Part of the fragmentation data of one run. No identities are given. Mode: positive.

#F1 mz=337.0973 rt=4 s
93.0683 (51), 174.8751 (38), 178.9992 (65), 215.0247 (100), 236.8713 (39), 243.9173 (38), 253.0219 (56)

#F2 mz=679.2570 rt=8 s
163.0583 (4), 203.0532 (5), 238.9909 (4), 267.1836 (4), 337.1013 (52), 338.1094 (19), 365.1369 (100), 366.1361 (29), 471.0725 (4), 514.8885 (4)

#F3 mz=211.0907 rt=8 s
85.0956 (6), 99.0401 (4), 105.0270 (25), 111.0744 (4), 123.0383 (5), 149.0292 (7), 149.0564 (100), 150.0599 (12), 164.9218 (4), 188.9211 (4)

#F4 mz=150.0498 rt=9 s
105.0268 (100), 120.0675 (16), 130.9961 (8), 131.9972 (30)

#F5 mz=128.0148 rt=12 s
82.0063 (4), 84.9553 (3), 86.9873 (8), 100.0188 (3), 104.9988 (5), 110.0033 (36), 111.0046 (6), 118.0320 (4), 123.0100 (3), 128.0148 (100)

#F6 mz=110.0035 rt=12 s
82.0073 (100), 83.0090 (5), 86.9863 (82), 87.9878 (13), 96.9820 (23), 97.9835 (3), 100.0190 (84), 101.0200 (5), 104.9972 (65), 110.0030 (84)

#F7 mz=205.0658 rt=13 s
85.0203 (2), 143.0116 (2), 174.0419 (5), 183.0474 (3), 185.0264 (4), 192.0510 (2), 193.0503 (4), 201.0635 (3), 203.0492 (12), 205.0644 (100)

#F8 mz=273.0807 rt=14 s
127.0362 (44), 183.0475 (75), 185.0249 (38), 192.0553 (100), 202.0512 (22), 203.0365 (57), 233.0470 (36), 245.0473 (29), 263.0617 (50), 264.0653 (25)

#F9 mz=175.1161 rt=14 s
112.0836 (1), 113.0671 (1), 114.0460 (1), 116.0656 (11), 130.0919 (3), 132.0158 (1), 157.1006 (1), 158.0920 (2), 159.0740 (12), 175.1165 (100)

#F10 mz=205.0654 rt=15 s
144.0656 (6), 158.0747 (5), 172.1184 (7), 183.0480 (6), 187.1068 (4), 192.0521 (4), 201.0532 (5), 203.0458 (16), 203.1193 (4), 205.0658 (100)

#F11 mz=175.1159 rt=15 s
112.0832 (3), 113.0647 (3), 114.0493 (2), 115.0808 (1), 116.0657 (12), 130.0926 (5), 158.0901 (3), 159.0728 (23), 160.0771 (1), 175.1162 (100)

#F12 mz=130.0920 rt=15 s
84.0378 (8), 84.0738 (5), 112.0821 (65), 130.0922 (100)

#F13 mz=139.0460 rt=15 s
121.0348 (76), 122.0397 (2), 139.0461 (100)

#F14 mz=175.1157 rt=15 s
113.0653 (5), 114.0481 (2), 115.0808 (2), 116.0667 (9), 128.0656 (1), 130.0906 (5), 157.1053 (3), 158.0885 (4), 159.0730 (39), 175.1155 (100)

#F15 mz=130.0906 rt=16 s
84.0377 (16), 84.0739 (12), 112.0816 (65), 130.0916 (100)

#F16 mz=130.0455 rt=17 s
84.0379 (33), 84.0741 (11), 85.0425 (2), 112.0816 (100), 130.0453 (93)

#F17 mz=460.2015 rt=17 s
116.0654 (7), 118.0813 (100), 120.0604 (29), 145.0511 (6), 146.0889 (6), 148.0554 (9), 163.0689 (9), 200.0380 (9), 281.0691 (27), 282.0725 (6)

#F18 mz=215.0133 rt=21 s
133.0095 (14), 138.9971 (13), 142.0070 (18), 158.0797 (14), 170.0833 (19), 171.0494 (18), 184.0594 (23), 190.9678 (16), 211.0561 (14), 215.0158 (100)

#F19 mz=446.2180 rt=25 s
86.0906 (13), 132.0683 (4), 132.0971 (100), 133.0989 (5), 149.0556 (12), 152.0523 (2), 233.0803 (2)

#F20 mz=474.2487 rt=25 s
86.0914 (20), 132.0971 (100), 134.0382 (4), 145.0396 (4), 163.0721 (34), 261.1098 (5), 283.0780 (4), 292.0817 (5), 341.8386 (4), 374.0982 (5)

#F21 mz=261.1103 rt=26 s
86.0909 (29), 130.0465 (8), 133.0564 (6), 137.0946 (6), 143.0634 (8), 145.0497 (8), 164.0230 (8), 209.0670 (7), 237.0248 (6), 261.1077 (100)

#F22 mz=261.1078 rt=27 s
86.0875 (11), 111.0786 (7), 133.0141 (9), 138.0517 (7), 148.0597 (6), 197.0440 (6), 221.0851 (7), 229.0232 (6), 249.0562 (6), 261.1098 (100)

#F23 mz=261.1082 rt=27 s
86.0885 (8), 169.0502 (5), 191.0272 (6), 198.0972 (5), 214.0991 (5), 228.1201 (5), 236.9875 (6), 242.1057 (6), 246.1313 (7), 261.1089 (100)

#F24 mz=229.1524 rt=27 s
136.0737 (3), 142.0780 (4), 142.0933 (4), 149.0526 (16), 150.0572 (4), 161.0384 (3), 166.0494 (5), 184.0557 (8), 205.0377 (4), 229.1539 (100)

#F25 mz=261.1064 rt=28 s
99.0381 (12), 104.1011 (7), 130.0938 (8), 153.0510 (7), 156.0993 (9), 161.0065 (7), 172.0520 (7), 202.0110 (8), 234.1475 (7), 261.1070 (100)

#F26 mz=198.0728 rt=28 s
126.0503 (14), 133.0198 (7), 137.0559 (14), 139.0543 (7), 147.0408 (8), 151.0351 (15), 152.0270 (6), 153.0716 (6), 180.1144 (10), 198.0755 (100)

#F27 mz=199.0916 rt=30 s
96.0499 (9), 126.0461 (36), 151.0491 (12), 153.0471 (10), 170.0367 (16), 180.1046 (11), 181.0482 (9), 189.0284 (10), 191.0184 (14), 199.0907 (100)

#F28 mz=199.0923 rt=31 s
81.0225 (10), 97.0958 (9), 110.0644 (9), 126.0489 (12), 127.0703 (9), 161.0390 (9), 164.0990 (9), 166.0428 (9), 177.0280 (11), 199.0921 (100)

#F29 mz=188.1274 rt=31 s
86.0890 (7), 95.0388 (13), 110.0931 (13), 142.1189 (100), 153.0884 (24), 163.0231 (8), 169.0479 (9), 172.0822 (8), 173.0086 (17), 188.1248 (75)

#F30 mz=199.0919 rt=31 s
111.0378 (6), 120.0638 (5), 127.0299 (5), 138.0504 (9), 149.0201 (5), 169.0371 (6), 181.0876 (5), 188.0508 (7), 191.0209 (8), 199.0907 (100)

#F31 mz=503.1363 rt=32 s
149.0549 (5), 173.0112 (7), 249.0390 (6), 261.1057 (5), 271.0462 (8), 327.0832 (5), 340.0729 (11), 341.0818 (21), 500.2379 (6), 503.1358 (100)

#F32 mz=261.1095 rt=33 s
139.0700 (5), 141.0888 (6), 155.0253 (7), 162.9844 (6), 174.1201 (6), 210.0432 (6), 222.0400 (7), 242.1000 (6), 248.9692 (6), 261.1057 (100)

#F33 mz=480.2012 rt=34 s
120.0769 (26), 157.0451 (5), 166.0835 (100), 167.0859 (13), 215.0367 (6), 247.0560 (5), 255.0167 (6), 267.1243 (5), 273.0853 (5), 337.1044 (15)

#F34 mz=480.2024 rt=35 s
120.0739 (20), 149.0567 (11), 166.0836 (100), 167.0849 (8), 212.0773 (4), 303.0344 (4), 317.1252 (6), 337.1027 (6), 365.1263 (7), 417.0737 (4)

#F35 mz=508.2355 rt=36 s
120.0738 (42), 163.0718 (21), 166.0833 (100), 167.0917 (13), 198.0700 (11), 213.0524 (10), 337.1043 (59), 339.1060 (16), 505.1477 (10), 506.1469 (13)

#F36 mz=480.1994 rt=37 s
120.0764 (35), 121.0778 (4), 149.0571 (3), 166.0841 (100), 167.0890 (15), 181.0193 (3), 279.0935 (3), 299.0697 (3), 308.0852 (3), 337.1060 (14)

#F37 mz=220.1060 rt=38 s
95.0554 (12), 111.0424 (3), 132.0778 (3), 173.1277 (5), 175.0815 (3), 176.1150 (100), 177.1190 (7), 198.1278 (3), 215.0355 (3), 220.1056 (16)

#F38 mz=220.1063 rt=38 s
82.0569 (4), 87.0638 (3), 132.0785 (4), 132.0985 (4), 141.0534 (3), 173.1222 (4), 176.1134 (100), 177.1174 (12), 191.0534 (3), 220.1072 (27)

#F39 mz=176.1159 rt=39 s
98.0207 (8), 115.0689 (8), 116.0746 (9), 127.0142 (10), 139.0753 (12), 147.0042 (8), 157.0854 (19), 158.0822 (8), 165.0079 (10), 176.1161 (100)

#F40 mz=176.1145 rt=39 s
103.0325 (7), 115.0696 (11), 127.0829 (8), 139.0771 (11), 143.0002 (7), 157.0456 (13), 157.0815 (26), 159.0745 (8), 172.9539 (9), 176.1140 (100)

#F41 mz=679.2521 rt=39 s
85.0238 (4), 337.1031 (78), 338.1059 (11), 338.1527 (5), 339.1031 (5), 365.1337 (100), 366.1454 (13), 486.0625 (5), 506.1087 (3), 642.6843 (3)

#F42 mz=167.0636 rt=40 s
84.9522 (2), 120.0758 (100), 121.0797 (9), 131.0458 (3), 149.0542 (7), 167.0650 (14)

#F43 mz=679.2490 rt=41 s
262.8880 (3), 320.9646 (3), 337.1061 (31), 338.1088 (10), 365.0504 (3), 365.1351 (100), 366.1390 (24), 457.0633 (4), 494.1460 (4), 677.6263 (3)

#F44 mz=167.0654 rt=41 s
84.9554 (14), 120.0767 (100), 120.1254 (4), 121.0803 (11), 125.9811 (7), 131.0438 (15), 131.0824 (8), 144.1009 (5), 149.0566 (10), 167.0663 (27)

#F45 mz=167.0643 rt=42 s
87.0419 (7), 88.9849 (6), 103.0469 (7), 105.0282 (9), 120.0749 (92), 121.0591 (7), 132.0545 (7), 161.9988 (10), 163.0256 (8), 167.0665 (100)

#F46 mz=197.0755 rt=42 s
86.0885 (4), 130.0456 (5), 153.0853 (4), 154.9387 (4), 167.0237 (5), 178.0741 (6), 178.9985 (5), 182.0294 (4), 191.9867 (5), 197.0749 (100)

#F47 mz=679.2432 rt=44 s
315.0189 (3), 337.1045 (78), 338.1069 (20), 339.1057 (4), 365.0800 (3), 365.1339 (100), 366.1323 (16), 366.1710 (4), 368.1854 (3), 524.1216 (3)

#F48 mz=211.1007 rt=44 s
105.0052 (4), 105.0275 (30), 149.0566 (100), 150.0582 (5), 153.0885 (5), 169.0480 (5), 182.0315 (5), 186.9588 (5), 192.0881 (4), 199.2150 (5)

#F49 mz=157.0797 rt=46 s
97.0237 (18), 99.0376 (30), 114.0210 (10), 115.0357 (15), 124.0395 (12), 124.9946 (15), 138.9992 (10), 142.0544 (11), 146.0362 (15), 157.0797 (100)

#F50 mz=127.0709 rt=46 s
79.0425 (7), 81.0232 (7), 81.0640 (9), 83.0465 (13), 85.0561 (16), 88.0163 (8), 104.9964 (7), 109.0601 (9), 109.1054 (9), 127.0701 (100)

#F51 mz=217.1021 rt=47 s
105.0274 (16), 148.0182 (7), 154.9352 (9), 156.0995 (7), 156.9710 (7), 158.1097 (10), 165.0927 (8), 171.0619 (8), 183.0986 (8), 217.1033 (100)

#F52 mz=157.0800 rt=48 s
81.0627 (7), 97.0193 (7), 99.0746 (6), 128.0344 (12), 128.9487 (9), 129.0280 (8), 133.0267 (6), 141.0857 (15), 154.0253 (8), 157.0799 (100)

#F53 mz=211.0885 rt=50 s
105.0290 (28), 137.0528 (3), 149.0557 (100), 150.0645 (3), 152.0374 (3), 153.0251 (5), 173.0017 (5), 174.0537 (5), 181.0857 (4), 211.0906 (25)

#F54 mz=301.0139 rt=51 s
157.0811 (23), 169.0493 (10), 186.0867 (15), 221.0569 (100), 222.0636 (28), 223.0573 (12), 249.0089 (10), 275.1417 (8), 282.1437 (8), 283.1494 (10)

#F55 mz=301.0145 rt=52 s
159.0597 (6), 163.0182 (6), 163.0723 (8), 185.0847 (7), 186.0870 (27), 221.0589 (100), 222.0555 (11), 223.0504 (44), 282.1024 (6), 301.0126 (41)

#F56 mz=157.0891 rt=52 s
99.0359 (43), 111.0313 (55), 111.0709 (43), 113.0513 (100), 124.9977 (79), 137.1293 (60), 139.0670 (40), 146.0208 (34)

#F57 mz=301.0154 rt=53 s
89.0140 (3), 167.0689 (3), 185.0779 (3), 186.0874 (17), 204.0254 (5), 217.0447 (3), 221.0577 (100), 222.0583 (11), 223.0552 (17), 301.0132 (15)

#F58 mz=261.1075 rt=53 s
86.0545 (4), 199.0555 (4), 199.0948 (4), 201.0854 (8), 212.1548 (4), 214.0972 (5), 243.1277 (4), 247.2040 (6), 249.0776 (6), 261.1092 (100)

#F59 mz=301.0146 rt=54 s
151.0437 (3), 185.0804 (6), 186.0843 (23), 204.0308 (4), 209.0560 (4), 221.0569 (100), 222.0626 (6), 223.0538 (27), 224.0552 (4), 301.0154 (16)

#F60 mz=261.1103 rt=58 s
105.0299 (12), 156.0706 (7), 187.0392 (6), 187.0766 (6), 189.0762 (9), 195.0296 (6), 205.0364 (8), 211.0799 (6), 214.0920 (28), 261.1087 (100)

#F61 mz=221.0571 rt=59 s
105.0278 (33), 109.0595 (10), 176.1022 (38), 178.9941 (10), 181.9877 (10), 185.0816 (17), 186.0889 (23), 203.0914 (11), 205.0704 (14), 221.0579 (100)

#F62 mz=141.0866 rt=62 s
90.0134 (10), 97.0586 (100), 99.0754 (11), 115.0035 (8), 116.9603 (7), 123.0747 (8), 124.0355 (8), 126.0402 (11), 127.0098 (11), 141.0862 (34)

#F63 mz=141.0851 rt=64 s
90.9404 (9), 95.0808 (20), 97.0593 (100), 98.0675 (9), 99.0710 (13), 111.0777 (10), 112.9664 (7), 123.0401 (9), 123.0758 (15), 127.0293 (11)

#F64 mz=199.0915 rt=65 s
99.0419 (6), 100.0808 (8), 135.0738 (6), 139.0691 (9), 145.0318 (7), 154.0549 (7), 157.0678 (7), 174.9563 (7), 183.0625 (7), 199.0915 (100)

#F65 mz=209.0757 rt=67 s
89.0379 (9), 105.0288 (39), 116.9578 (8), 127.1089 (7), 135.1079 (7), 149.0563 (75), 150.0646 (10), 152.0397 (7), 196.1299 (8), 209.0764 (100)

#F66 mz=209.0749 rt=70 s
95.0430 (8), 105.0278 (41), 123.1158 (8), 133.0921 (7), 149.0557 (100), 151.1035 (7), 152.0390 (7), 162.0157 (8), 175.1438 (7), 209.0755 (93)

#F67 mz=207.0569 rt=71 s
105.0276 (8), 106.0316 (10), 123.0774 (7), 149.0563 (9), 165.0465 (11), 191.1006 (10), 192.0754 (7), 196.0446 (10), 203.0707 (9), 207.0606 (100)

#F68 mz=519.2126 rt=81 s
188.0674 (60), 205.0940 (100), 337.1026 (36), 358.0094 (11), 364.1876 (10), 365.1093 (10), 430.0210 (12), 430.2078 (10), 430.7327 (11), 486.2750 (11)

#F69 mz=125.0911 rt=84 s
81.0621 (11), 97.1018 (12), 102.9651 (21), 106.9386 (7), 107.0797 (17), 125.0925 (100)

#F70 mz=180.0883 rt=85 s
135.0758 (6), 144.0595 (12), 152.9022 (8), 157.0424 (7), 161.0607 (8), 164.9799 (13), 166.0623 (6), 168.0833 (7), 171.0819 (100), 180.0885 (84)

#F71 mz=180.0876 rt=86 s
97.1049 (4), 139.9593 (7), 143.0994 (9), 144.1168 (4), 157.9684 (4), 161.1175 (4), 162.0369 (4), 162.0802 (9), 171.0827 (100), 180.0883 (76)

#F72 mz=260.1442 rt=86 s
84.0414 (19), 125.0892 (19), 130.0485 (27), 132.0995 (72), 143.1005 (44), 170.1158 (17), 171.0830 (70), 180.0860 (100), 198.1087 (15), 217.0710 (37)

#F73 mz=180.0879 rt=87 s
112.9893 (6), 118.0448 (5), 124.9935 (5), 143.1039 (6), 162.0768 (11), 168.0916 (6), 170.0721 (5), 171.0816 (100), 172.0802 (6), 180.0862 (69)

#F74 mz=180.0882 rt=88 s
112.9482 (4), 118.0451 (5), 125.0914 (17), 143.1004 (7), 144.0593 (5), 162.0789 (5), 171.0828 (100), 173.0490 (5), 177.0414 (5), 180.0880 (64)

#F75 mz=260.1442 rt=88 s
85.0612 (5), 86.0908 (6), 125.0918 (16), 135.0505 (4), 143.1029 (14), 171.0828 (49), 180.0865 (100), 181.0459 (6), 198.1111 (4), 217.0704 (7)

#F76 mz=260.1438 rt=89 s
86.0900 (11), 125.0946 (5), 132.0943 (11), 143.1026 (11), 171.0821 (63), 180.0884 (100), 198.1069 (8), 199.0634 (9), 217.0702 (15), 244.1147 (6)

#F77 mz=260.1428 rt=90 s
86.0902 (9), 132.0991 (9), 143.1020 (17), 171.0837 (54), 180.0891 (100), 181.0871 (4), 199.0615 (7), 217.0720 (7), 243.0318 (4), 244.1110 (3)

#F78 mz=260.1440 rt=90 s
132.0989 (8), 143.1019 (11), 171.0818 (34), 180.0881 (100), 198.1091 (4), 217.0746 (5), 231.0757 (4), 235.0817 (3), 244.1133 (3), 244.1551 (3)

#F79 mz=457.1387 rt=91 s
151.0645 (12), 199.0644 (12), 257.2914 (11), 295.0471 (13), 295.1112 (12), 297.0353 (60), 313.0623 (11), 315.0407 (100), 316.0570 (14), 317.0413 (18)

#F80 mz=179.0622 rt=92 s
118.0386 (23), 143.1016 (14), 161.0712 (12), 162.0812 (12), 163.0683 (13), 167.0396 (13), 170.0756 (12), 171.0831 (100), 172.9544 (15), 175.0760 (13)

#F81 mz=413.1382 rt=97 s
149.0580 (13), 233.0689 (14), 235.0293 (7), 239.1298 (13), 255.0986 (7), 261.1305 (10), 266.9993 (7), 368.9846 (7), 411.1159 (7), 413.1412 (100)

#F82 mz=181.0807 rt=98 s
102.9603 (5), 123.0760 (4), 157.0576 (6), 157.9366 (5), 158.0560 (3), 159.9694 (7), 165.0936 (6), 167.0565 (4), 171.0826 (4), 181.0808 (100)

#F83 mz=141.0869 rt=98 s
95.0824 (9), 97.0591 (100), 97.9862 (7), 98.0635 (14), 109.0367 (8), 115.9970 (7), 125.0911 (16), 127.0480 (10), 131.0330 (7), 141.0855 (80)

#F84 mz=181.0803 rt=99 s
109.0984 (5), 141.9534 (3), 152.8169 (5), 157.0504 (4), 159.0789 (3), 159.9669 (12), 165.0896 (4), 170.9590 (3), 171.0853 (4), 181.0812 (100)

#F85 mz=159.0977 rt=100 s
89.0499 (6), 97.0592 (14), 98.0599 (5), 115.0031 (9), 116.9671 (11), 123.0724 (9), 141.0862 (100), 148.0545 (6), 153.9564 (7), 159.0981 (14)

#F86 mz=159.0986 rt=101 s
81.0664 (8), 95.0794 (7), 97.0150 (7), 97.0581 (30), 99.0760 (7), 123.0770 (14), 141.0859 (100), 143.9790 (6), 146.0564 (9), 146.9541 (11)

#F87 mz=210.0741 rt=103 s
77.0381 (8), 103.0466 (8), 105.0275 (40), 124.0243 (8), 147.0780 (8), 149.0310 (8), 149.0550 (100), 150.0570 (12), 167.0654 (12), 181.0313 (8)

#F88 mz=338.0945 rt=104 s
181.0810 (100), 182.0835 (4), 183.0935 (13)

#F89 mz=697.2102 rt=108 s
289.2388 (7), 299.0334 (6), 337.1035 (100), 338.1099 (22), 383.0894 (17), 409.9775 (7), 413.1424 (7), 459.0226 (6), 541.0955 (7), 602.3165 (7)

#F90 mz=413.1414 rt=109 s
152.0389 (3), 183.1014 (3), 199.0874 (3), 229.0700 (2), 239.1026 (3), 251.0858 (5), 253.1209 (2), 267.0573 (2), 270.0834 (3), 413.1419 (100)

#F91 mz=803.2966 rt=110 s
181.0756 (8), 183.0964 (10), 185.1155 (8), 229.1020 (7), 413.1389 (100), 414.1401 (18), 534.8243 (8), 571.1301 (10), 604.1171 (8), 644.0081 (10)

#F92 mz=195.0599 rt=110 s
105.0272 (7), 121.0271 (7), 124.9895 (6), 134.0107 (6), 137.0537 (11), 164.9811 (6), 166.0519 (10), 174.0519 (8), 182.0294 (8), 195.0602 (100)

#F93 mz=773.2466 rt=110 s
155.0656 (7), 383.0998 (10), 385.1060 (8), 394.1600 (7), 411.1265 (7), 413.1402 (100), 414.1346 (11), 512.0092 (7), 517.1041 (7), 531.1188 (16)

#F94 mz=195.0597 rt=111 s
95.0791 (7), 124.0362 (6), 133.0807 (7), 135.0436 (6), 163.0987 (8), 167.0266 (8), 172.0194 (6), 172.9389 (8), 185.1075 (8), 195.0626 (100)

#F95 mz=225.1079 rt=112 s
93.0140 (10), 98.9818 (6), 141.0321 (9), 149.0850 (7), 168.0550 (8), 184.9709 (6), 185.0446 (6), 192.0601 (10), 207.0977 (12), 225.1054 (100)

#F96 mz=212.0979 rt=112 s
105.0286 (16), 106.0366 (3), 149.0559 (100), 150.0582 (12), 157.0332 (5), 167.0616 (6), 175.1411 (3), 194.0840 (7), 195.1257 (5), 212.0964 (6)

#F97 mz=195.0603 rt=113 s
105.0371 (5), 113.1303 (5), 135.0412 (6), 140.0720 (5), 149.1341 (4), 159.1180 (4), 160.0509 (5), 180.0827 (4), 181.0476 (4), 195.0607 (100)

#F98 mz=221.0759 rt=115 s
105.0272 (9), 107.0734 (7), 142.0909 (8), 167.1039 (9), 173.0098 (10), 175.1174 (12), 181.1155 (10), 192.9677 (12), 205.0802 (10), 221.0793 (100)

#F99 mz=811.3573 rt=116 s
117.1156 (7), 317.1368 (7), 326.0566 (6), 358.1237 (7), 413.1721 (10), 482.7399 (6), 537.2479 (8), 650.6481 (8), 788.3958 (9), 811.3553 (100)

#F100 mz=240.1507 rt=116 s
89.0527 (56), 105.0266 (20), 133.0806 (42), 141.0433 (10), 155.0641 (27), 161.0078 (10), 163.0712 (100), 177.1055 (17), 182.0887 (11), 205.0782 (11)

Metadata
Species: Homo sapiens
MS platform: maXis
Study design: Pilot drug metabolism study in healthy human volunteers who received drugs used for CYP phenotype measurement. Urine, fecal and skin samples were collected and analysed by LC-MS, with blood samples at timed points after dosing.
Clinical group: healthy
Material: skin
Project: DrugMetabolism
Repository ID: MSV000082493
